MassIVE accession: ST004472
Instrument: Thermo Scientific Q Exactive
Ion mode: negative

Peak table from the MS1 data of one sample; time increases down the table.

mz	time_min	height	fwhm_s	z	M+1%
196.983	14.45	2.3e5	9	-	-
76.970	14.45	2.2e5	20	-	-
132.923	14.45	2.2e5	5	-	-
160.935	14.45	1.9e5	7	-	-
239.039	14.45	1.8e5	8	-	-
693.064	14.45	1.6e5	8	-	-
156.001	14.45	1.5e5	29	-	-
232.979	14.45	1.3e5	5	-	-
347.045	14.45	1.0e5	6	-	-
609.959	14.45	9.7e4	10	-	-
376.963	14.45	9.0e4	6	-	-
302.947	14.45	9.0e4	6	-	-
136.991	14.45	8.3e4	20	-	-
100.985	14.45	8.2e4	8	-	-
655.107	14.48	6.2e5	11	1	26
327.050	14.48	5.9e5	7	2	25
278.986	14.48	5.6e5	11	-	-
204.970	14.48	3.9e5	9	-	-
176.983	14.48	3.5e5	12	-	-
344.958	14.48	3.0e5	10	-	-
281.107	14.48	2.4e5	8	-	-
82.003	14.48	1.8e5	6	-	-
156.028	14.48	1.4e5	7	-	-
384.950	14.48	1.0e5	7	-	-
99.038	14.48	9.8e4	14	-	-
258.986	14.48	9.1e4	11	-	-
286.973	14.50	4.5e5	11	-	-
549.951	14.50	4.3e5	13	-	-
224.165	14.50	3.0e5	9	-	-
426.960	14.50	2.7e5	10	-	-
368.051	14.50	2.1e5	9	-	-
189.012	14.50	1.6e5	6	-	-
365.031	14.50	1.5e5	21	-	-
258.047	14.50	1.5e5	7	-	-
202.015	14.50	1.3e5	6	-	-
352.945	14.50	1.3e5	10	-	-
101.006	14.50	1.2e5	11	-	-
117.001	14.50	1.2e5	8	-	-
516.951	14.50	1.2e5	10	-	-
530.006	14.50	1.2e5	9	-	-
227.004	14.50	1.1e5	13	-	-
176.044	14.50	1.0e5	12	-	-
179.115	14.50	9.1e4	8	-	-
434.948	14.50	8.0e4	6	-	-
235.181	14.50	7.9e4	10	-	-
120.016	14.52	6.6e5	13	-	-
180.041	14.52	6.0e5	14	-	-
200.054	14.52	5.4e5	16	-	-
442.992	14.52	4.7e5	12	-	-
121.014	14.52	4.1e5	11	-	-
120.020	14.52	3.9e5	18	-	-
677.090	14.52	3.9e5	11	1	32
197.048	14.52	3.6e5	14	-	-
181.034	14.52	3.4e5	12	-	-
590.966	14.52	3.3e5	9	-	-
508.963	14.52	3.2e5	7	-	-
141.966	14.52	3.1e5	6	-	-
268.041	14.52	2.9e5	8	-	-
137.027	14.52	2.0e5	17	-	-
713.957	14.52	1.8e5	9	-	-
118.976	14.52	1.7e5	6	-	-
119.058	14.52	1.4e5	11	-	-
236.015	14.52	1.4e5	9	-	-
352.213	14.52	1.3e5	6	-	-
98.975	14.52	1.3e5	6	-	-
262.877	14.52	1.2e5	4	-	-
178.962	14.52	1.2e5	8	-	-
180.932	14.52	1.0e5	12	-	-
368.976	14.54	6.5e5	14	-	-
672.969	14.54	2.7e5	14	-	-
759.092	14.54	2.3e5	14	-	-
350.044	14.54	2.3e5	9	-	-
524.994	14.54	2.2e5	9	-	-
598.954	14.54	2.2e5	19	-	-
318.068	14.54	2.2e5	9	-	-
432.045	14.54	2.1e5	6	-	-
340.050	14.54	2.0e5	5	-	-
267.090	14.54	2.0e5	17	-	-
400.071	14.54	1.9e5	9	-	-
364.059	14.54	1.4e5	13	-	-
565.968	14.54	1.4e5	9	-	-
282.056	14.54	1.3e5	9	-	-
181.087	14.54	1.3e5	11	-	-
450.979	14.55	6.1e5	13	-	-
265.074	14.55	2.8e5	14	-	-
329.987	14.55	2.1e5	8	-	-
468.709	14.55	1.8e5	4	-	-
740.976	14.55	1.4e5	10	-	-
260.975	14.55	1.3e5	9	-	-
344.813	14.55	8.5e4	4	-	-
680.956	14.57	4.7e5	20	-	-
215.015	14.57	1.7e5	11	-	-
721.958	14.57	1.7e5	6	-	-
568.009	14.57	1.5e5	10	-	-
447.034	14.57	1.5e5	6	-	-
224.999	14.57	1.4e5	6	-	-
587.474	14.57	1.3e5	9	-	-
345.219	14.57	1.2e5	17	-	-
183.013	14.57	1.1e5	10	-	-
263.148	14.57	8.3e4	14	-	-
614.985	14.59	7.2e5	34	-	-
553.987	14.59	4.2e5	7	-	-
594.988	14.59	3.5e5	17	-	-
658.974	14.59	3.3e5	10	-	-
836.975	14.59	2.5e5	14	-	-
514.048	14.59	1.6e5	11	-	-
582.979	14.59	1.5e5	10	-	-
647.970	14.59	1.4e5	7	-	-
116.972	14.61	6.7e5	37	-	-
586.973	14.61	4.3e5	9	-	-
631.954	14.61	3.0e5	12	-	-
754.972	14.61	2.3e5	11	-	-
504.970	14.61	1.6e5	15	-	-
212.090	14.61	1.5e5	15	-	-
606.968	14.61	9.7e4	9	-	-
140.909	14.61	8.5e4	16	-	-
140.959	14.63	3.1e5	10	-	-
885.961	14.63	1.5e5	9	-	-
627.975	14.65	5.8e5	12	-	-
411.991	14.65	5.6e5	36	-	-
155.032	14.65	2.4e5	12	-	-
198.975	14.65	8.3e4	12	-	-
118.969	14.67	2.6e5	21	-	-
471.007	14.67	2.0e5	11	-	-
511.025	14.67	1.8e5	6	-	-
374.004	14.67	1.0e5	12	-	-
387.277	14.69	5.9e5	6	-	-
756.078	14.69	5.8e5	11	-	-
122.985	14.69	3.7e5	8	-	-
570.091	14.69	2.9e5	14	-	-
226.027	14.69	8.2e4	11	-	-
668.976	14.71	5.2e5	26	-	-
468.700	14.71	4.6e5	9	-	-
838.082	14.71	3.8e5	14	-	-
280.978	14.71	2.4e5	21	-	-
286.991	14.71	2.3e5	7	-	-
822.979	14.71	1.9e5	12	-	-
128.004	14.73	3.0e5	20	-	-
472.036	14.73	2.9e5	15	-	-
792.482	14.73	2.6e5	26	-	-
592.027	14.73	2.6e5	7	-	-
628.476	14.73	2.3e5	18	-	-
920.084	14.73	2.1e5	14	-	-
676.991	14.73	1.4e5	11	-	-
488.088	14.73	1.1e5	9	-	-
650.010	14.73	1.0e5	15	-	-
895.016	14.73	9.1e4	14	-	-
82.003	14.75	4.9e5	28	-	-
308.030	14.75	4.3e5	23	-	-
282.957	14.75	2.7e5	10	-	-
744.011	14.75	2.7e5	6	-	-
203.033	14.75	1.7e5	13	-	-
304.859	14.77	6.4e5	15	-	-
493.993	14.77	6.2e5	33	1	16
209.004	14.77	6.1e5	32	-	-
124.001	14.77	4.9e5	20	-	-
985.505	14.77	2.3e5	8	-	-
833.482	14.77	2.2e5	20	-	-
568.009	14.77	1.1e5	16	-	-
375.178	14.77	1.0e5	17	-	-
914.985	14.79	3.6e5	8	-	-
563.012	14.79	3.2e5	11	-	-
703.011	14.79	2.9e5	16	-	-
698.998	14.79	2.7e5	14	-	-
884.954	14.79	1.1e5	9	-	-
973.026	14.81	7.1e5	11	-	-
469.350	14.81	6.8e5	20	-	-
686.518	14.81	6.6e5	14	2	46
797.542	14.81	6.3e5	14	-	-
780.501	14.81	6.2e5	14	2	53
750.979	14.81	5.8e5	22	-	-
635.013	14.81	5.3e5	28	-	-
821.503	14.81	5.0e5	13	-	-
674.036	14.81	4.8e5	13	-	-
881.048	14.81	4.7e5	13	-	-
537.015	14.81	4.1e5	17	-	-
576.998	14.81	3.7e5	23	-	-
973.527	14.81	3.6e5	11	-	-
551.439	14.81	3.6e5	16	-	-
826.015	14.81	3.6e5	8	-	-
897.498	14.81	3.3e5	26	-	-
619.018	14.81	3.3e5	8	-	-
554.039	14.81	3.2e5	16	-	-
534.492	14.81	3.1e5	11	-	-
621.007	14.81	3.1e5	4	-	-
867.016	14.81	2.6e5	8	-	-
809.522	14.83	7.3e5	13	2	63
850.524	14.83	7.2e5	11	2	68
468.698	14.83	6.5e5	11	-	-
862.504	14.83	4.1e5	8	-	-
832.981	14.83	3.9e5	10	-	-
550.612	14.83	3.6e5	18	-	-
701.022	14.83	3.1e5	13	-	-
632.521	14.83	1.9e5	6	-	-
920.000	14.83	1.7e5	9	-	-
944.004	14.86	5.9e5	15	2	78
879.543	14.86	5.5e5	11	-	-
731.011	14.86	3.9e5	26	-	-
920.545	14.86	3.6e5	13	2	75
227.086	14.86	3.2e5	17	-	-
